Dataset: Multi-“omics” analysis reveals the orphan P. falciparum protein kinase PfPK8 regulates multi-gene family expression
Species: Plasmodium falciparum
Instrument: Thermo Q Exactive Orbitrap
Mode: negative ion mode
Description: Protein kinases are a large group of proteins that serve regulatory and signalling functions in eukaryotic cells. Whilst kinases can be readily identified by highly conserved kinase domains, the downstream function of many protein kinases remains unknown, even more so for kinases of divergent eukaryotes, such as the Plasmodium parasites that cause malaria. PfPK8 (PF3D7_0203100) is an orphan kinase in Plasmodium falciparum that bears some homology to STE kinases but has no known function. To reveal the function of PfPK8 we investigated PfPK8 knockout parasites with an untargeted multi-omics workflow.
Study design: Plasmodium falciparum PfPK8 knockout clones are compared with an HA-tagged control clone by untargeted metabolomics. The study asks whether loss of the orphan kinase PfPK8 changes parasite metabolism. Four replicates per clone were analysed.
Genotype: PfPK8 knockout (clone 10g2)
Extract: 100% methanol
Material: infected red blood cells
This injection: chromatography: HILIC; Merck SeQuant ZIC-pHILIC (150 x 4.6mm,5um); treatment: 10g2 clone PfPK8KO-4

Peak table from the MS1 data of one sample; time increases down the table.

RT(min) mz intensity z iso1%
14.43 571.237 2.0e5 1 29
14.43 261.038 1.4e5 - -
14.43 789.549 1.4e5 - -
14.43 112.979 1.3e5 - -
14.43 241.217 9.3e4 - -
14.43 504.196 9.2e4 - -
14.43 372.102 8.8e4 - -
14.43 561.254 6.5e4 - -
14.43 357.178 6.1e4 - -
14.43 529.189 5.9e4 - -
14.43 500.087 5.8e4 - -
14.45 357.134 1.9e5 - -
14.45 372.222 1.2e5 - -
14.45 476.165 9.7e4 - -
14.45 132.868 7.7e4 - -
14.45 484.114 7.6e4 - -
14.45 328.125 6.9e4 - -
14.45 283.105 6.0e4 - -
14.46 301.966 1.9e5 - -
14.46 329.112 1.9e5 - -
14.46 260.089 1.2e5 - -
14.46 353.036 9.6e4 - -
14.46 597.387 6.4e4 - -
14.46 112.972 6.2e4 - -
14.46 211.145 5.8e4 - -
14.48 147.043 4.1e5 - -
14.48 217.083 3.2e5 - -
14.48 129.019 1.1e5 - -
14.48 592.065 7.7e4 - -
14.48 242.078 6.0e4 - -
14.48 176.936 5.2e4 - -
14.49 570.083 2.9e5 1 28
14.49 386.238 1.5e5 - -
14.49 245.971 8.8e4 - -
14.49 441.040 7.9e4 - -
14.49 134.865 7.9e4 - -
14.49 128.046 7.8e4 - -
14.49 554.179 7.7e4 - -
14.49 186.026 7.0e4 - -
14.49 228.051 6.3e4 - -
14.49 478.098 5.9e4 - -
14.49 473.149 5.8e4 - -
14.51 146.023 2.7e5 - -
14.51 337.064 2.3e5 - -
14.51 416.130 2.0e5 1 16
14.51 864.570 1.7e5 1 28
14.51 288.084 1.4e5 - -
14.51 558.065 1.0e5 - -
14.51 375.116 8.8e4 - -
14.51 671.130 5.5e4 - -
14.51 214.145 5.1e4 - -
14.51 258.134 5.1e4 - -
14.53 269.075 1.6e5 - -
14.53 98.967 1.3e5 - -
14.53 495.194 1.1e5 - -
14.53 244.023 8.7e4 - -
14.53 96.960 8.0e4 - -
14.53 576.159 7.1e4 - -
14.53 861.552 5.3e4 - -
14.53 430.160 5.0e4 - -
14.54 188.068 4.1e5 - -
14.54 184.002 1.1e5 - -
14.54 453.103 9.4e4 - -
14.54 189.052 9.1e4 - -
14.54 438.110 7.4e4 - -
14.54 247.066 7.1e4 - -
14.54 474.184 6.3e4 - -
14.54 247.104 5.4e4 - -
14.56 483.184 9.6e4 - -
14.56 325.184 5.9e4 - -
14.56 432.100 5.3e4 - -
14.57 304.060 7.6e4 - -
14.57 202.036 6.8e4 - -
14.57 308.099 6.0e4 - -
14.57 130.062 5.6e4 - -
14.59 318.060 2.1e5 - -
14.59 185.112 1.4e5 - -
14.59 171.041 1.2e5 - -
14.59 230.086 1.0e5 - -
14.59 279.083 1.0e5 - -
14.59 143.071 6.8e4 - -
14.59 429.058 6.7e4 - -
14.59 348.088 5.5e4 - -
14.59 543.279 4.7e4 - -
14.61 112.978 1.8e5 - -
14.61 489.303 1.1e5 1 18
14.61 323.098 1.1e5 - -
14.61 340.042 1.1e5 - -
14.61 317.039 9.5e4 - -
14.61 269.089 9.0e4 - -
14.61 713.474 9.0e4 1 54
14.61 488.309 8.9e4 - -
14.61 272.054 7.7e4 - -
14.61 242.052 6.5e4 - -
14.61 786.530 5.2e4 - -
14.61 116.929 5.0e4 - -
14.61 154.087 5.0e4 - -
14.61 334.125 5.0e4 - -
14.62 419.108 1.4e5 - -
14.62 176.044 1.1e5 - -
14.62 267.072 9.4e4 - -
14.62 645.402 8.0e4 - -
14.62 556.067 7.6e4 - -
14.62 402.113 7.1e4 - -
14.62 468.128 6.9e4 - -
14.62 835.535 5.2e4 - -
14.62 99.045 5.0e4 - -
14.64 810.534 4.2e5 1 43
14.64 309.082 1.9e5 - -
14.64 439.087 1.0e5 - -
14.64 518.273 6.7e4 - -
14.64 439.144 6.0e4 - -
14.64 871.571 5.8e4 1 32
14.64 259.057 5.8e4 - -
14.64 478.060 4.8e4 - -
14.65 478.091 1.5e5 - -
14.65 216.012 5.1e4 - -
14.65 442.070 5.0e4 - -
14.67 326.026 3.2e5 1 11
14.67 312.094 3.2e5 1 13
14.67 132.014 2.5e5 - -
14.67 287.100 1.7e5 - -
14.67 303.023 1.6e5 - -
14.67 351.070 8.3e4 - -
14.67 283.105 6.9e4 - -
14.67 155.059 6.9e4 - -
14.67 849.510 6.2e4 1 63
14.67 589.177 5.5e4 - -
14.69 179.056 4.3e5 1 9
14.69 193.065 4.3e5 - -
14.69 343.020 3.8e5 1 6
14.69 326.076 1.5e5 - -
14.69 113.024 1.4e5 - -
14.69 623.343 1.0e5 - -
14.69 343.118 1.0e5 - -
14.69 119.035 9.0e4 - -
14.69 628.056 8.4e4 - -
14.69 342.000 7.2e4 - -
14.69 365.002 6.7e4 - -
14.69 103.004 4.9e4 - -
14.70 132.047 3.3e5 - -
14.70 132.010 1.6e5 - -
14.70 208.078 1.5e5 - -
14.70 470.115 7.4e4 - -
14.70 600.229 6.8e4 - -
14.70 526.086 6.7e4 - -
14.72 428.215 4.5e5 1 24
14.72 265.068 3.8e5 1 10
14.72 487.110 3.1e5 1 14
14.72 161.046 1.7e5 - -
14.72 169.986 8.4e4 - -
14.72 509.092 5.4e4 - -
14.73 448.134 4.3e5 1 15
14.73 354.072 2.2e5 - -
14.73 229.012 1.9e5 - -
14.73 154.049 1.3e5 - -
14.73 470.165 1.0e5 - -
14.73 170.991 9.8e4 - -
14.73 200.174 4.9e4 - -
14.75 114.020 2.4e5 - -
14.75 496.241 2.3e5 1 29
14.75 495.042 1.6e5 - -
14.75 670.176 1.0e5 - -
14.75 489.143 6.0e4 - -
14.75 678.108 4.7e4 - -
14.76 631.200 4.7e5 1 19
14.76 789.141 3.0e5 1 22
14.76 456.066 2.7e5 1 21
14.76 133.028 2.0e5 - -
14.78 814.265 1.7e5 1 27
14.78 639.132 1.5e5 1 20
14.78 154.028 1.4e5 - -
14.78 132.049 1.4e5 - -
14.78 337.078 1.3e5 - -
14.78 154.076 1.0e5 - -
14.78 653.183 7.7e4 - -
14.78 653.234 4.7e4 - -
14.80 972.207 1.2e5 1 23
14.80 152.018 5.4e4 - -
14.83 95.961 2.7e5 - -
14.83 681.228 2.3e5 1 24
14.83 167.035 2.3e5 - -
14.83 864.296 9.6e4 - -
14.83 822.200 9.3e4 - -
14.83 226.048 9.3e4 - -
14.83 520.143 6.4e4 - -
14.83 498.162 5.5e4 - -
14.83 290.968 5.1e4 - -
14.83 559.201 4.8e4 - -
14.84 337.128 3.9e5 1 15
14.84 200.069 3.2e5 - -
14.84 280.023 2.0e5 - -
14.84 346.055 1.7e5 - -
14.84 703.261 1.1e5 - -
14.84 218.103 1.0e5 - -
14.84 99.009 9.3e4 - -
14.84 199.109 8.2e4 - -
14.84 520.194 7.6e4 - -
14.84 269.248 7.1e4 - -
14.84 1005.263 6.6e4 - -
14.84 726.242 6.3e4 - -
14.84 134.047 5.9e4 - -
14.84 98.974 5.8e4 - -
14.86 280.036 4.4e5 1 6
14.86 548.191 4.4e5 1 15
14.86 365.125 3.6e5 1 15
14.86 609.088 2.2e5 - -
14.86 112.994 1.7e5 - -
14.86 117.028 1.5e5 - -
14.86 161.011 1.2e5 - -
14.86 731.256 1.2e5 - -
14.86 123.993 1.1e5 - -
14.86 117.009 1.0e5 - -
14.86 426.165 9.5e4 - -
14.86 107.934 5.0e4 - -
14.86 610.191 4.9e4 - -
14.87 148.531 2.8e5 - -
14.87 244.085 2.3e5 - -
14.87 323.068 1.5e5 - -
14.87 872.227 1.2e5 - -
14.87 182.076 1.1e5 - -
14.87 792.155 1.1e5 - -
14.87 96.965 8.5e4 - -
14.87 449.107 7.7e4 - -
14.87 975.220 7.1e4 - -
14.87 647.065 6.8e4 - -
14.87 175.025 6.4e4 - -
14.89 506.094 4.6e5 1 17
14.89 689.160 1.9e5 1 27
14.89 481.136 1.5e5 - -
14.89 129.019 1.1e5 - -
14.89 300.049 9.0e4 - -
14.89 218.035 6.6e4 - -
14.89 632.172 6.1e4 - -
14.89 180.952 5.2e4 - -
14.90 415.231 7.9e4 - -
14.90 877.328 7.9e4 - -
14.90 577.142 6.1e4 - -
14.90 363.098 5.4e4 - -
14.92 217.083 2.4e5 - -
14.92 694.260 2.1e5 1 28
14.92 96.976 7.3e4 - -
14.92 325.125 6.7e4 - -
14.92 768.142 4.8e4 - -
14.92 610.090 4.7e4 - -
14.93 487.306 3.3e5 - -
14.93 511.194 3.1e5 1 21
14.93 489.303 1.1e5 1 35
14.93 303.049 9.8e4 - -
14.93 134.865 7.0e4 - -
14.93 657.263 6.6e4 - -
14.93 810.238 6.0e4 - -
14.93 533.176 5.4e4 - -
14.93 345.010 4.7e4 - -
14.95 627.170 8.3e4 - -
14.95 283.020 6.5e4 - -
14.95 840.332 6.1e4 - -
14.95 309.132 5.9e4 - -
14.97 291.131 3.8e5 1 16
14.97 444.104 2.5e5 - -
14.97 300.132 2.0e5 - -
14.97 146.059 1.4e5 - -
14.97 585.073 1.3e5 - -
14.97 265.021 8.1e4 - -
14.98 112.977 1.8e5 - -
14.98 112.996 1.2e5 - -
14.98 523.083 1.2e5 - -
14.98 154.049 8.7e4 - -
14.98 339.016 6.7e4 - -
14.98 706.148 6.6e4 - -
14.98 351.109 6.1e4 - -
14.98 469.099 5.3e4 - -
14.98 327.141 4.8e4 - -
14.98 541.206 4.7e4 - -
14.98 496.179 4.6e4 - -
14.98 297.243 4.6e4 - -
15.00 145.074 3.1e5 - -
15.00 145.052 2.9e5 - -
15.00 313.113 2.1e5 - -
15.00 112.994 1.5e5 - -
15.00 261.067 1.4e5 - -
15.00 713.475 9.3e4 - -
15.00 597.396 7.4e4 - -
15.00 322.113 7.2e4 - -
15.00 154.076 6.1e4 - -
15.00 663.170 5.0e4 - -
15.01 274.105 4.3e5 1 15
15.01 358.139 1.3e5 - -
15.01 302.147 5.1e4 - -
15.03 167.044 2.7e5 - -
15.03 372.118 1.3e5 - -
15.03 480.103 1.1e5 - -
15.03 119.050 6.7e4 - -
15.03 311.169 5.1e4 - -
15.03 584.233 4.6e4 - -
15.04 321.130 2.8e5 1 15
15.04 314.113 1.6e5 - -
15.04 402.199 1.6e5 1 22
15.04 517.099 1.4e5 1 20
15.04 612.122 1.4e5 1 10
15.04 596.079 8.4e4 - -
15.04 294.179 5.6e4 - -
15.04 356.015 5.1e4 - -
15.04 277.115 5.1e4 - -
15.06 192.991 2.4e5 - -
15.06 138.980 8.4e4 - -
15.06 633.171 7.0e4 - -
15.06 412.149 6.6e4 - -
15.06 214.048 6.5e4 - -
15.06 299.097 6.5e4 - -
15.06 669.074 6.3e4 - -
15.06 397.134 5.5e4 - -
15.06 451.096 5.3e4 - -
15.08 168.991 2.5e5 - -
15.08 341.109 9.7e4 - -
15.08 764.099 8.4e4 - -
15.08 122.025 4.8e4 - -
15.09 379.111 1.6e5 - -
15.09 399.082 6.8e4 - -
15.09 359.050 6.1e4 - -
15.09 344.122 5.7e4 - -
15.09 357.104 4.8e4 - -
15.11 229.107 2.9e5 - -
15.11 145.024 2.6e5 - -
15.11 144.999 1.5e5 - -
15.11 524.092 1.4e5 - -
15.11 229.052 1.4e5 - -
15.11 612.029 9.3e4 - -
15.11 480.055 7.7e4 - -
15.11 530.105 7.5e4 - -
15.11 145.036 6.0e4 - -
15.12 145.002 3.7e5 - -
15.12 229.059 3.1e5 - -
15.12 197.022 2.8e5 - -
15.12 229.102 1.8e5 - -
15.12 145.030 1.8e5 - -
15.12 229.114 1.6e5 - -
15.12 131.036 1.6e5 - -
15.12 466.087 8.7e4 - -
15.12 101.017 5.7e4 - -
15.12 707.055 4.8e4 - -
15.14 258.038 3.1e5 1 10
15.14 564.123 1.9e5 1 36
15.14 384.098 1.8e5 1 22
15.14 114.020 1.6e5 - -
15.14 419.142 1.4e5 - -
15.14 154.015 1.3e5 - -
15.14 537.098 1.3e5 - -
15.14 625.036 1.2e5 - -
15.14 677.160 1.0e5 - -
15.14 777.106 9.9e4 - -
15.14 765.098 7.2e4 - -
15.14 563.139 7.0e4 - -
15.14 158.025 6.3e4 - -
15.14 315.012 5.6e4 - -
15.14 137.991 5.0e4 - -
15.16 113.036 4.3e5 - -
15.16 185.093 2.4e5 1 7
15.16 681.419 2.3e5 - -
15.16 335.074 1.6e5 - -
15.16 682.081 9.3e4 - -
15.16 247.049 6.7e4 - -
15.16 917.165 5.7e4 - -
15.16 256.130 5.4e4 - -
15.16 836.152 4.8e4 - -
15.17 313.081 3.3e5 1 12
15.17 145.005 3.0e5 - -
15.17 717.190 2.2e5 1 29
15.17 619.153 1.9e5 1 25
15.17 113.072 6.6e4 - -
15.17 167.997 6.5e4 - -
15.17 359.168 6.3e4 - -
15.17 531.256 5.4e4 - -
15.17 259.057 4.9e4 - -
15.17 101.031 4.7e4 - -
15.19 577.130 2.7e5 1 25
15.19 397.087 1.0e5 - -
15.19 493.062 1.0e5 - -
15.19 229.045 7.8e4 - -
15.19 132.044 6.2e4 - -
15.19 441.124 5.6e4 - -
15.19 267.073 4.9e4 - -
15.21 274.141 2.2e5 1 20
15.21 173.016 1.4e5 - -
15.21 633.122 1.3e5 - -
15.21 908.591 1.2e5 - -
15.21 695.088 9.6e4 - -
15.21 835.148 8.9e4 - -
15.21 549.101 8.5e4 - -
15.21 481.155 8.3e4 - -
15.21 241.590 7.3e4 - -
15.22 260.089 2.6e5 1 14
15.22 153.028 2.2e5 - -
15.22 285.082 9.1e4 - -
15.22 313.018 5.0e4 - -
15.22 761.181 4.8e4 - -
15.24 831.233 9.7e4 1 39
15.24 824.522 8.4e4 - -
15.24 682.423 8.2e4 - -
15.24 383.119 8.0e4 - -
